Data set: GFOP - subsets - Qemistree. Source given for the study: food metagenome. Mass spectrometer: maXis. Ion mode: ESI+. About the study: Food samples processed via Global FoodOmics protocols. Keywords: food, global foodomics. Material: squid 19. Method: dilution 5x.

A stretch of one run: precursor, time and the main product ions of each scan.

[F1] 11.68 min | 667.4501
{"MZ": [191.096,651.771,667.450], "I": [3,2,100]}

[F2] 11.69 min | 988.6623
{"MZ": [533.328,707.469,986.199,988.660], "I": [3,3,2,100]}

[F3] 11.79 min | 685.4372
{"MZ": [683.426,685.437], "I": [1,100]}

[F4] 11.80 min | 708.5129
{"MZ": [439.203,495.269,496.266,551.329,552.330,553.339,607.392,608.396,609.400,663.455,664.458,665.461,705.470,708.510], "I": [8,40,18,89,25,6,100,38,5,92,49,11,5,16]}

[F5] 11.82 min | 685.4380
{"MZ": [683.428,685.437], "I": [1,100]}

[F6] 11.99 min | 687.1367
{"MZ": [274.251,496.827,685.437,687.135], "I": [4,3,17,100]}

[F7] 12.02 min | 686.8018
{"MZ": [683.441,686.800], "I": [4,100]}

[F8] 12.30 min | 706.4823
{"MZ": [705.466,705.793,706.146,706.483,706.816], "I": [11,15,69,100,55]}

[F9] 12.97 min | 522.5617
{"MZ": [240.269,522.563], "I": [5,100]}
